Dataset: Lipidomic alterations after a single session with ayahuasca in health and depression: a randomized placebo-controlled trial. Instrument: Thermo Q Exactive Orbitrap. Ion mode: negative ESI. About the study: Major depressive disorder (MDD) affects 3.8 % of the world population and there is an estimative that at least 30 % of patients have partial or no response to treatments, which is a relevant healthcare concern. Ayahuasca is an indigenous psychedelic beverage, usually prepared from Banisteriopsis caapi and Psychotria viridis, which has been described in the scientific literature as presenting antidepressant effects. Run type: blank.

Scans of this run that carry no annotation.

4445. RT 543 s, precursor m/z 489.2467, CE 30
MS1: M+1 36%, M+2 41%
m/z 430.8490, height 15
m/z 406.2874, height 14
m/z 405.2863, height 21
m/z 84.9512, height 80
m/z 83.0251, height 26
m/z 82.9541, height 1000
m/z 80.9168, height 38
m/z 61.9883, height 24
m/z 59.0138, height 30

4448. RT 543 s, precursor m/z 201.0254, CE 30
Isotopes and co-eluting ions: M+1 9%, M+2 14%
m/z 201.0254, height 194
m/z 199.1705, height 35
m/z 174.9926, height 40
m/z 160.9766, height 12
m/z 159.0148, height 41
m/z 158.0369, height 15
m/z 157.0354, height 73
m/z 91.9176, height 12
m/z 60.0171, height 24
m/z 59.0138, height 1000

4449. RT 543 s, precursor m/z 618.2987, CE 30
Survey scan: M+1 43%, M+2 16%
m/z 557.3016, height 48
m/z 556.3048, height 48
m/z 468.2529, height 23
m/z 467.2529, height 77
m/z 466.2546, height 92
m/z 465.2523, height 41
m/z 228.9835, height 105
m/z 227.9867, height 108
m/z 226.9867, height 148
m/z 61.9883, height 1000

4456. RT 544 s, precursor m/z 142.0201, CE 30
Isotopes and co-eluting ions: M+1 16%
m/z 60.0171, height 31
m/z 59.0138, height 1000

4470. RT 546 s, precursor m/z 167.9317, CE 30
m/z 166.0508, height 63
m/z 153.0065, height 76
m/z 150.9886, height 102
m/z 149.0093, height 240
m/z 125.0971, height 204
m/z 94.9805, height 109
m/z 84.9512, height 113
m/z 82.9541, height 1000
m/z 76.9700, height 220
m/z 61.9883, height 728

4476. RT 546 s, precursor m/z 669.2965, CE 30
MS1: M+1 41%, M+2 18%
m/z 543.2308, height 11
m/z 304.9637, height 29
m/z 113.9889, height 20
m/z 112.9856, height 1000
m/z 68.9957, height 414
m/z 61.9883, height 53
m/z 59.0138, height 47

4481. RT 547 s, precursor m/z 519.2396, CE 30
m/z 460.3298, height 16
m/z 459.3281, height 40
m/z 154.9469, height 22
m/z 113.9889, height 21
m/z 112.9855, height 1000
m/z 68.9957, height 381
m/z 61.9882, height 20
m/z 59.0137, height 16

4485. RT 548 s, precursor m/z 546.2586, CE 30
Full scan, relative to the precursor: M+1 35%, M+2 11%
m/z 505.2879, height 46
m/z 484.2651, height 39
m/z 463.2772, height 90
m/z 156.9432, height 65
m/z 155.9469, height 69
m/z 154.9472, height 173
m/z 141.0168, height 142
m/z 112.9856, height 40
m/z 61.9883, height 1000
m/z 59.0138, height 141

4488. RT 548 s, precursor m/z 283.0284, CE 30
m/z 281.2487, height 163
m/z 217.0024, height 67
m/z 203.0236, height 59
m/z 202.9868, height 115
m/z 202.0271, height 201
m/z 201.0254, height 1000
m/z 200.9455, height 55
m/z 174.9920, height 37
m/z 157.0355, height 50
m/z 59.0138, height 595

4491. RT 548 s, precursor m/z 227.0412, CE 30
m/z 167.0200, height 36
m/z 60.0171, height 22
m/z 59.0138, height 1000

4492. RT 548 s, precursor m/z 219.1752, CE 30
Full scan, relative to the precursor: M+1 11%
m/z 219.1751, height 1000
m/z 217.0027, height 181
m/z 178.9851, height 51
m/z 176.9996, height 24
m/z 175.9957, height 99
m/z 174.9923, height 307
m/z 61.9883, height 57
m/z 61.0180, height 26
m/z 60.0171, height 111
m/z 59.0138, height 880

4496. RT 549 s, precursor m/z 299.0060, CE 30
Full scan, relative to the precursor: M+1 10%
m/z 297.2795, height 20
m/z 297.2433, height 37
m/z 297.1529, height 61
m/z 239.0600, height 14
m/z 218.0060, height 73
m/z 217.0027, height 1000
m/z 175.9959, height 11
m/z 174.9922, height 226
m/z 60.0172, height 14
m/z 59.0137, height 558

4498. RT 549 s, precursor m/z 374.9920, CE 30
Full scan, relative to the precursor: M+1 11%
m/z 374.9936, height 28
m/z 317.0366, height 19
m/z 314.8734, height 46
m/z 274.8805, height 30
m/z 226.9865, height 54
m/z 218.0061, height 91
m/z 217.0027, height 1000
m/z 174.9922, height 203
m/z 61.9882, height 38
m/z 59.0138, height 335

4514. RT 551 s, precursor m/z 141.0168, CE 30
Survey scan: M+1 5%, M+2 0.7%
m/z 60.0171, height 22
m/z 59.0138, height 1000

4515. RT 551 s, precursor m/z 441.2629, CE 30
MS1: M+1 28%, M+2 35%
m/z 217.0031, height 688
m/z 202.9870, height 567
m/z 160.9632, height 363
m/z 61.9881, height 605
m/z 59.0136, height 1000

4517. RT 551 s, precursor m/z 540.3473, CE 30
m/z 480.3256, height 27
m/z 479.3257, height 87
m/z 478.3276, height 90
m/z 390.2566, height 17
m/z 389.2531, height 53
m/z 217.0029, height 22
m/z 150.9887, height 26
m/z 61.9883, height 1000
m/z 60.0171, height 35
m/z 59.0138, height 621

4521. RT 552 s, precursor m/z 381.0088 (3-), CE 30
m/z 299.2590, height 20
m/z 299.0062, height 40
m/z 297.1531, height 11
m/z 284.2679, height 14
m/z 283.2640, height 55
m/z 228.9844, height 13
m/z 218.0060, height 80
m/z 217.0028, height 1000
m/z 174.9923, height 63

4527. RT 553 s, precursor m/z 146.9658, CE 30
m/z 61.9883, height 1000

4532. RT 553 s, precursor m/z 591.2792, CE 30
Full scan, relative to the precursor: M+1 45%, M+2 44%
m/z 556.3052, height 35
m/z 555.2990, height 91
m/z 465.2527, height 147
m/z 226.9871, height 207
m/z 185.1182, height 29
m/z 112.9856, height 1000
m/z 91.9158, height 29
m/z 68.9957, height 335
m/z 61.9883, height 213
m/z 59.0137, height 65

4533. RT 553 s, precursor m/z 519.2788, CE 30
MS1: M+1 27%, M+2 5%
m/z 460.3314, height 14
m/z 459.3266, height 32
m/z 154.9474, height 25
m/z 113.9889, height 19
m/z 112.9855, height 1000
m/z 82.9542, height 12
m/z 68.9957, height 393
m/z 61.9882, height 31
m/z 59.0138, height 22

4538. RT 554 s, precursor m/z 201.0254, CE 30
m/z 201.0253, height 186
m/z 199.1702, height 36
m/z 174.9920, height 36
m/z 159.0149, height 43
m/z 158.0371, height 13
m/z 157.0355, height 75
m/z 125.0970, height 16
m/z 91.9158, height 13
m/z 60.0172, height 19
m/z 59.0138, height 1000

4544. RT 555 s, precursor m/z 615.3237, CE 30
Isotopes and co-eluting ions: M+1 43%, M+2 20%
m/z 556.3040, height 111
m/z 555.3025, height 238
m/z 467.2524, height 38
m/z 466.2545, height 190
m/z 465.2527, height 487
m/z 228.9840, height 41
m/z 227.9869, height 176
m/z 226.9867, height 1000
m/z 210.9552, height 53
m/z 208.9763, height 98

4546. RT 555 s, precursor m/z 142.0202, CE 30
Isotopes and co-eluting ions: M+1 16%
m/z 60.0171, height 30
m/z 59.0138, height 1000

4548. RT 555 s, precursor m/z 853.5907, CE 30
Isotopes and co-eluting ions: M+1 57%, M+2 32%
m/z 794.5715, height 111
m/z 793.5679, height 141
m/z 467.2541, height 57
m/z 466.2536, height 349
m/z 465.2526, height 1000
m/z 447.2451, height 38
m/z 303.2314, height 65
m/z 297.2434, height 33
m/z 297.1534, height 84
m/z 61.9882, height 143

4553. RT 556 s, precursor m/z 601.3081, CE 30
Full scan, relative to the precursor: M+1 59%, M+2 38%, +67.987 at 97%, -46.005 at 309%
m/z 556.3029, height 98
m/z 555.3038, height 193
m/z 543.2292, height 163
m/z 466.2544, height 164
m/z 465.2526, height 481
m/z 227.9868, height 149
m/z 226.9867, height 1000
m/z 208.9760, height 83
m/z 61.9883, height 144
m/z 59.0137, height 78

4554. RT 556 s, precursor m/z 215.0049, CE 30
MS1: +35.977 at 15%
m/z 215.0084, height 18
m/z 213.1844, height 17
m/z 212.7547, height 13
m/z 174.9923, height 557
m/z 172.9576, height 15
m/z 157.9929, height 11
m/z 155.9471, height 13
m/z 154.9472, height 122
m/z 132.9814, height 22
m/z 59.0137, height 1000

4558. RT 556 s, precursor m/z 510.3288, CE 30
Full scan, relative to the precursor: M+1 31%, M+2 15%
m/z 508.4741, height 16
m/z 449.3362, height 27
m/z 448.3355, height 40
m/z 407.2859, height 35
m/z 406.2882, height 52
m/z 389.2522, height 20
m/z 61.9883, height 1000
m/z 61.0181, height 17
m/z 60.0172, height 58
m/z 59.0138, height 846

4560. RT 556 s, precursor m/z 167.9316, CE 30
m/z 166.0506, height 63
m/z 153.0066, height 60
m/z 150.9885, height 104
m/z 149.0093, height 232
m/z 125.0970, height 189
m/z 94.9805, height 101
m/z 84.9511, height 83
m/z 82.9541, height 1000
m/z 76.9700, height 223
m/z 61.9883, height 704

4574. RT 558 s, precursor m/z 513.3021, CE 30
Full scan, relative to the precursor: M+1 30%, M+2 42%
m/z 508.4816, height 22
m/z 430.8545, height 41
m/z 412.8275, height 27
m/z 352.8752, height 41
m/z 199.0526, height 24
m/z 112.9855, height 24
m/z 87.0088, height 22
m/z 63.9926, height 25
m/z 61.9883, height 1000
m/z 59.0138, height 285

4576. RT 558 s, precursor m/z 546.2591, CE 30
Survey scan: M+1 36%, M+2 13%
m/z 505.2855, height 40
m/z 463.2765, height 63
m/z 217.0029, height 41
m/z 156.9430, height 44
m/z 155.9469, height 44
m/z 154.9472, height 125
m/z 141.0169, height 112
m/z 112.9855, height 50
m/z 61.9883, height 1000
m/z 59.0138, height 134
